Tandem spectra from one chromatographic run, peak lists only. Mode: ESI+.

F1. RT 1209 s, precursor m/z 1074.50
strong (>30%): 990.1066 1054.7432 976.0770 1062.5779 1004.0657 1069.6100 1064.7335 1054.3167 994.1289 964.1150 1054.5612 944.1733 928.2111
medium (5-30%): 1065.3419 1053.1981 996.1158 950.1945 914.1830 902.4695 1063.1350 920.2012 112.8967 893.9240 853.2617 821.3225 752.3300 1070.3630 1060.1118

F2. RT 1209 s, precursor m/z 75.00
strong (>30%): 59.0503
medium (5-30%): 69.0442 53.0034 61.0304 60.0529 53.0398 58.0644 60.0807 51.0243 70.0639
weak (<5%): 67.0563 72.0818 54.0014

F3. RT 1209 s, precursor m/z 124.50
strong (>30%): 118.0851 58.0639 59.0483 73.0639
medium (5-30%): 121.0272 65.0376 108.0799 72.0798 77.0380 91.0521 122.0961 59.0702 119.0881 107.0727 114.0929 121.0877 93.0545 81.0694 79.0532 51.0230 80.0482 67.0532 115.0537 106.0629 55.0525 120.0802 93.0349 116.0781

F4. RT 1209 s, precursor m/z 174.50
strong (>30%): 158.1530 149.0230
medium (5-30%): 135.0426 135.1012 73.0649 151.1051 91.0533 159.1567 55.0535 105.0681 158.0966 89.0577 170.0960 121.0284 143.0763 130.0643 117.0597 152.1458 115.0552 81.0680 163.1286 133.0980 57.0697 59.0480 102.0900 172.1054 159.0855 165.0722

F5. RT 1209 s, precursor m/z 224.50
strong (>30%): 149.0216 205.1590
medium (5-30%): 220.1818 159.0651 207.1644 222.1082 217.1035 177.0537 206.1592 219.1769 112.8926 89.0581 111.1137 81.0687 129.0686 217.1564 145.0999 73.0644 173.0829 195.1267 95.0845 121.0281 119.0837 115.0574 131.0942 165.0568 214.0869 141.0027

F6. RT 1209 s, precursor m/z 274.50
strong (>30%): 149.0237
medium (5-30%): 150.0274 205.0855 270.2809 256.3014

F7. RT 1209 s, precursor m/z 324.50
strong (>30%): 197.9267 317.1176 304.3017 112.8954 147.0805 300.3545 301.1422
medium (5-30%): 314.3384 114.8941 321.9027 96.9516 293.8763 91.0552 320.2945 145.1020 305.2981 305.1745 199.1737 321.2354 98.9838 133.1002 318.1165 111.1179 119.0872 307.2566 281.2525 303.2083 137.0966

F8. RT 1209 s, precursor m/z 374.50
strong (>30%): 149.0235 199.9253 355.0731
medium (5-30%): 351.9351 371.1037 167.0347 371.3144 112.8955 163.0729 201.9227 129.0558 266.9981 231.2025 358.3687 147.0735 323.9026 259.1871 361.2283 299.1641 356.2448 368.3853 370.2406 227.1278 365.2890 357.2497 371.2231 335.2943 303.2680

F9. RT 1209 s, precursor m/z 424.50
strong (>30%): 149.0232 401.2654 397.2987 114.8916 419.3146 399.2552 112.8943 415.2515 185.1177 407.3397 271.1562 147.0710 133.0880 403.3168 399.3539 295.1016 367.2566 201.0455 186.1233 239.1563 400.3802 414.3348 207.0331 171.1392 409.2782 404.2412 255.2038 421.1887

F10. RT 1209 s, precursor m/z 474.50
strong (>30%): 445.1205 341.0164 429.0895 446.1252 447.1167
medium (5-30%): 431.0843 441.3214 430.0772 342.0168 369.1230 458.3602 112.8947 221.0860 147.0625 315.1833 443.2905 461.3161 458.3316 449.1035 295.0990 457.2671 451.2441 207.0291 133.0817 471.2247 336.6889 464.1421 370.1245

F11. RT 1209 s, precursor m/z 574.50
strong (>30%): 556.4431 557.4421
medium (5-30%): 371.2294 415.2516 133.0863 550.6273 567.3317 558.4486 177.1138 551.2267 539.4066 89.0599 551.6364 568.3204 371.1075 372.2312 567.4100 570.4293 221.1396 555.2059 496.4240 559.4365 517.3499 561.3818 572.4163 563.2957 561.3309
weak (<5%): 552.2229

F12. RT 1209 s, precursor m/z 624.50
strong (>30%): 610.1839 621.3979 600.4682 355.0711 611.1846 612.1802 601.4667 622.4007
medium (5-30%): 415.2564 605.3845 356.0741 459.2784 613.1785 133.0854 281.0518 221.0851 611.3377 357.0713 614.4753 602.4669 267.0007 618.4164 177.1129 540.4450 613.4364 603.5324 614.1844 416.2592

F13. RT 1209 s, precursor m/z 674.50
strong (>30%): 665.4280 666.4281
medium (5-30%): 584.4739 429.0847 655.3831 664.4533 672.5042 667.4373 658.4977 341.0151 605.4006 669.3928 663.4396 651.4194 650.4536 430.0892 600.4693 656.3945 656.4678 607.3990 355.0703 586.4825 221.0844 671.3890 670.5560 669.3516 503.3123 653.1545

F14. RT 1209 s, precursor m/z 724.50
strong (>30%): 709.4529 716.5414 710.4598 628.5043 719.4754 712.4283 713.4266 700.4169 649.4363
medium (5-30%): 722.5122 721.5330 705.4966 703.5489 708.5203 714.4533 702.3799 703.3670 711.4436 707.4970 634.4102 722.4128 702.5619 715.4379 334.6938 336.6968 708.4239 629.4944 338.6927

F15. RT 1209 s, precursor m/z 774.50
strong (>30%): 753.4803 758.2248 760.2209 759.2314 672.5386 184.0757 767.5040 760.5571 762.2386 759.5479 754.4846
medium (5-30%): 752.5324 757.4477 758.4614 767.3376 755.4869 772.5549 768.5729 694.4722 770.5828 761.5431 768.3152 757.5623 756.4747 692.3773 761.4237 761.2488 751.4887

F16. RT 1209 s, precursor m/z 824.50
strong (>30%): 804.5886 820.5958 815.7040 811.5366 805.5991 184.0723 761.6011 809.4720 355.0685 817.6708 801.4747 821.6118 810.6115 812.4937 801.7152 819.5942 817.4528 806.6083 694.3875 814.6418 816.6462 814.5005 809.5111 812.5895
medium (5-30%): 503.0803 631.6002 620.6572 822.6078

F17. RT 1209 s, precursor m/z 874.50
strong (>30%): 855.5429 865.6191 678.3990 664.5019 854.5771 868.5206 863.6450 620.4474 676.4216 870.5220 643.5690 566.4775 859.5840 484.5554 544.5129 855.3919 652.5067 647.5557 732.3820 542.5057 668.4980 865.4594 654.4974 618.4302 680.4225 604.4685 864.6276 632.4062

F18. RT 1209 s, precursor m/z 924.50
strong (>30%): 922.0132 906.6799 906.2417
medium (5-30%): 826.2628 690.3835 907.2642 708.3463 712.3493 754.3159 692.3664 908.2509 770.3026 906.3759 696.3739 689.4113 706.3485 920.8382 902.5023 710.3494 752.3408 786.3027 908.4717 907.6487 913.5276 908.6605 901.4208 562.4804 884.2734

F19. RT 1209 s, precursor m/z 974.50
strong (>30%): 846.2672 844.2432 848.2205 694.3754 902.2139 958.1401 916.1722 712.3401 620.4605 900.1906 714.3231 708.3411 710.3519 856.2203 914.2211 858.2231 840.2405 932.1572 636.4320 696.3649 964.9340 972.1229 832.3592 112.8972 826.2676 904.1932 882.2355 754.3434

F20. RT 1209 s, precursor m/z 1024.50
strong (>30%): 1002.1012 958.1606 1010.0576 710.3512 934.1481 1014.1210 1019.1705 956.1919 1011.8012 1017.0930 636.4322 1008.0676 752.3329 1019.6213 1004.1144 940.1675 112.8966 1007.1489 1006.0822 1015.1212 1011.6100 1008.1677 1004.0543
medium (5-30%): 1010.1165 1016.1320 1010.7343 1012.0214 1006.5541

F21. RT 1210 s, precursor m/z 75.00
strong (>30%): 59.0505
medium (5-30%): 69.0453 53.0035 60.0485 53.0386 70.0661 61.0296 55.0536
weak (<5%): 51.0247 60.0818 65.0390 72.0821 50.0157

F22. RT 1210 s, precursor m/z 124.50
strong (>30%): 118.0841 59.0483 58.0647 65.0380 121.0285
medium (5-30%): 73.0637 119.0868 122.0960 72.0810 59.0723 107.0699 77.0387 106.0653 108.0844 114.0904 93.0583 121.0856 80.0506 91.0528 120.0792 58.0294 79.0538 67.0518 100.0769 89.0611 55.0536 93.0319 69.0690

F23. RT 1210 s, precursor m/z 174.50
strong (>30%): 158.1536 149.0230
medium (5-30%): 135.0458 170.0963 73.0648 102.0899 91.0528 158.0930 150.0281 135.1004 149.1165 159.1549 59.0480 163.0401 167.1062 79.0533 157.0867 57.0692 152.1444 65.0367 147.1020 133.0650 156.0809 163.1263 162.1267 93.0682 127.0554 128.0625

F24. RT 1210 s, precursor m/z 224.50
strong (>30%): 149.0229 205.1586 220.1840 159.0664
medium (5-30%): 206.1594 219.1750 207.1633 222.1142 177.1269 214.2454 145.1034 209.1591 93.0684 119.0849 217.1072 150.0255 121.0988 203.0666 209.1093 129.0706 135.1180 57.0697 121.0273 158.0270 91.0536 173.0877 214.0903 140.9999

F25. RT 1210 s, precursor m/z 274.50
strong (>30%): 149.0242
medium (5-30%): 150.0276 205.0869 270.2800 256.3004
weak (<5%): 121.0279

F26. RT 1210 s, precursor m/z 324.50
strong (>30%): 197.9257 317.1122 304.3018 112.8969 147.0778 301.1434 314.3457 300.3545
medium (5-30%): 321.9030 250.9984 96.9517 305.3040 309.2365 199.1721 279.0910 293.8702 131.0808 305.1397 305.2431 287.2253 95.0859 98.9839 307.2495 310.2585 133.0926 312.3649 114.8957 153.0148

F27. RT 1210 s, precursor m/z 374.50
strong (>30%): 149.0224 199.9240 355.0682 266.9995
medium (5-30%): 201.9207 351.9317 167.0343 96.9498 353.9276 295.8688 112.8950 371.1016 73.0450 352.2406 124.9829 358.3678 197.9286 153.0128 267.9971 357.0661 147.0725 199.0732 299.1625 368.3814 371.3076 150.0246 129.0545 364.2764

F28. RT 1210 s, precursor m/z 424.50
strong (>30%): 149.0255 415.2645 271.1527 409.2751 112.8943 397.2921 370.2717 400.3665 201.0482 416.2803 181.0856 297.2813 420.3265 171.1387 419.3231 405.3611 185.1172 219.0580 371.2833 283.2665 409.2008 385.3499 353.1499 289.0653 403.3286 399.2445 167.0328 260.7626

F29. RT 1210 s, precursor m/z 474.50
strong (>30%): 429.0881 341.0202 445.1151 446.1232 447.1185 342.0229 430.0880 441.3224 221.0867 462.1471 468.3824 369.1237 112.8963 469.3925 343.0189
medium (5-30%): 458.3535 459.2744 207.0369 463.1593 147.0663 336.6928 133.0877 467.1840 460.2851 295.1049 149.0365 462.3031 281.0513

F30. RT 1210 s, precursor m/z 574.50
strong (>30%): 556.4395 371.2273
medium (5-30%): 557.4440 415.2552 550.6313 133.0864 567.3265 177.1134 89.0584 558.4463 552.2172 539.4153 555.3569 372.2306 563.3449 561.3640 496.4146 568.3352 569.3400 561.3049 416.2552 371.0952 221.1396 317.1189 336.6945
weak (<5%): 355.0701 551.6282 553.3325

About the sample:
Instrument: TripleTOF 5600+
Method: SWATH positive mode
Run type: blank
Project: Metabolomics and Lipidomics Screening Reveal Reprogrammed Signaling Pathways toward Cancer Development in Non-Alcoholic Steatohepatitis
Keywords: NASH, HCC, Cancer, Metabolomics
Repository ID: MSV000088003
